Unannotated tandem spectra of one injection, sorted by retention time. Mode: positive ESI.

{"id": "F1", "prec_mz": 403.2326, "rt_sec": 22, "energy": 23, "mass_to_charge": [53.9976,59.9599,69.9283,80.8891,88.9781,145.8741,228.9589,228.9709,279.1288,322.9329], "I": [50,46,51,47,49,58,62,100,54,63]}

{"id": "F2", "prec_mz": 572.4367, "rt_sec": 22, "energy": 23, "mass_to_charge": [139.9571,149.9945,228.9607,298.8682,524.9484], "I": [67,72,100,72,64]}

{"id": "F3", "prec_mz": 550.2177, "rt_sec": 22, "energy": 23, "mass_to_charge": [74.9845,89.0026,302.9204,326.0665], "I": [96,92,100,87]}

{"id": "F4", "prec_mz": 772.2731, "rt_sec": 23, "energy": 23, "mass_to_charge": [80.9478,120.1454,255.9923,426.9507,477.3094,495.9077,596.4654,619.0286,689.6714,747.1895], "I": [100,67,70,89,72,69,66,61,76,72]}

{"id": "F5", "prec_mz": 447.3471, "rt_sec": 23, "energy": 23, "mass_to_charge": [91.1057,150.0925,202.0657,228.9682,294.7539,365.6785], "I": [64,51,100,86,57,52]}

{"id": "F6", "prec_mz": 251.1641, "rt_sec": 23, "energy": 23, "mass_to_charge": [60.9046,62.0423,135.0805,178.9483,217.8825,251.1636], "I": [20,21,67,23,21,100]}

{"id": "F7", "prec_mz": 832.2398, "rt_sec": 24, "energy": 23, "mass_to_charge": [221.0849,228.9652,239.0954,281.0505,299.0618,355.0697,359.0309,400.4315,415.0375,429.0888], "I": [16,16,16,12,28,100,8,7,13,14]}

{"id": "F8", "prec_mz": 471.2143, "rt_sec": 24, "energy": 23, "mass_to_charge": [76.0425,78.8903,172.1266,228.9670,471.2133], "I": [14,14,14,19,100]}

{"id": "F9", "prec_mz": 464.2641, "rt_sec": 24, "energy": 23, "mass_to_charge": [57.0080,132.1622,228.9618,244.9009,263.9124,278.0219,397.2313], "I": [13,14,100,14,13,15,14]}

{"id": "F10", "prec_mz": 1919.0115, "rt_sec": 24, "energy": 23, "mass_to_charge": [221.2863,228.9646,249.9186,358.0436,475.6182,759.6182,763.2758,931.9444,939.2623,951.5674], "I": [99,100,93,84,100,93,90,94,91,99]}

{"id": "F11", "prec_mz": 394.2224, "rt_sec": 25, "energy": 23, "mass_to_charge": [88.9781,111.8399,185.2085,195.0979,228.9653], "I": [93,75,81,68,100]}

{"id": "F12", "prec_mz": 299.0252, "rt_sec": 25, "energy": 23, "mass_to_charge": [57.0082,133.9702,170.1365,225.1268,254.1903,288.7272], "I": [57,61,77,100,71,63]}

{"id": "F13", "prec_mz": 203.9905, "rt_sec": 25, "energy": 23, "mass_to_charge": [51.9318,203.9904], "I": [12,100]}

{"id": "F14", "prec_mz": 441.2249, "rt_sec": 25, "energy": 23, "mass_to_charge": [70.8954,177.0999,441.2247], "I": [4,3,100]}

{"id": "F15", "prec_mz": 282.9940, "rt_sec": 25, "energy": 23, "mass_to_charge": [103.1347,202.0657,228.9653,241.9339], "I": [71,100,72,59]}

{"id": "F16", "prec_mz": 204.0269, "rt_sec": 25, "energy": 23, "mass_to_charge": [81.8750,84.1170,120.9910,202.0890,204.0272], "I": [11,12,11,22,100]}

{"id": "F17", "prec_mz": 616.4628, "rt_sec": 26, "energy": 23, "mass_to_charge": [67.2635,73.5826,79.5531,82.5994,89.7202,91.5699,136.1703,142.7436,166.5883,241.1882], "I": [82,80,92,86,85,75,100,86,81,96]}

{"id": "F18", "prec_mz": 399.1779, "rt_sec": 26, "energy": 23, "mass_to_charge": [70.0377,92.0409,115.0198,202.0892,337.3318,399.1777], "I": [2,2,2,4,2,100]}

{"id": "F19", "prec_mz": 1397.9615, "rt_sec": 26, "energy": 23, "mass_to_charge": [228.9625,369.2609,416.1527,453.2933], "I": [100,85,82,87]}

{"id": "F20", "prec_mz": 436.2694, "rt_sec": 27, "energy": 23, "mass_to_charge": [58.9563,90.0878,91.0305,153.9037,163.8036,367.3567,417.0558], "I": [92,85,100,81,84,90,85]}

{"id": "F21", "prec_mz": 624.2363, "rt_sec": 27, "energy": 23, "mass_to_charge": [228.9709,232.2039,234.0874,257.9660], "I": [100,74,63,59]}

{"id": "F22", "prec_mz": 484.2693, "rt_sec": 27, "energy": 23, "mass_to_charge": [106.1328,202.0891,228.9693,274.3263,349.8954,484.2751], "I": [32,51,31,28,27,100]}

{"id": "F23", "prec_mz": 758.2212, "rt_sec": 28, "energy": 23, "mass_to_charge": [221.0851,225.0430,239.0952,281.0505,299.0616,355.0705,359.0287,415.0363,429.0886,503.1080], "I": [16,10,21,40,100,44,34,46,56,52]}

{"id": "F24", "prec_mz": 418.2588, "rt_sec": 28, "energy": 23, "mass_to_charge": [64.0191,78.9205,115.8402,128.8923,197.0078,212.9329,217.8482,228.9701,375.4072,414.1150], "I": [80,65,63,62,68,68,72,100,66,73]}

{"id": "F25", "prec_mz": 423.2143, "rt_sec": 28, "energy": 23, "mass_to_charge": [52.9792,56.9525,97.1030,123.0699,155.8838,202.0890,228.9675,317.1439,423.2147], "I": [7,8,6,6,6,14,16,7,100]}

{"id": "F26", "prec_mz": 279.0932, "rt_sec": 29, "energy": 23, "mass_to_charge": [70.9752,88.9782,98.0477,202.0657,228.9653,279.0932], "I": [4,5,5,9,10,100]}

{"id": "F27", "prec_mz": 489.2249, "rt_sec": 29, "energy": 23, "mass_to_charge": [92.9450,103.9439,157.0846,228.9602,263.1514,464.6551,489.2245], "I": [4,5,5,6,5,5,100]}

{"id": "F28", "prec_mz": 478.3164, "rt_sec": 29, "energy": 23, "mass_to_charge": [102.1172,102.9515,189.0873,190.0041,190.2213,272.1221,400.8249,430.1500,456.7174], "I": [94,99,76,100,72,84,79,84,86]}

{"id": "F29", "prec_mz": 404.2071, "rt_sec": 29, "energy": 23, "mass_to_charge": [56.8165,65.2704,80.2324,85.6414,89.6505,112.0421,129.4997,270.6486,302.0529], "I": [87,75,79,78,76,100,75,75,83]}

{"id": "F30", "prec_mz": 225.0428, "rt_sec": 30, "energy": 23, "mass_to_charge": [82.9466,106.8861,164.8936,202.0779,225.0431], "I": [18,20,17,100,94]}

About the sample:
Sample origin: Homo sapiens
Mass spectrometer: Thermo Orbitrap Exploris 240
Material: cultured fibroblast cells
Strain: HFF-hTERT fibroblasts
Time: 72 hours post infection
Treatment: mock infection
Sample: infection status: Uninfected; chromatography: Reversed phase; Phenomenex Kinetex C18 (100 x 2.1mm,2.6um)
Project: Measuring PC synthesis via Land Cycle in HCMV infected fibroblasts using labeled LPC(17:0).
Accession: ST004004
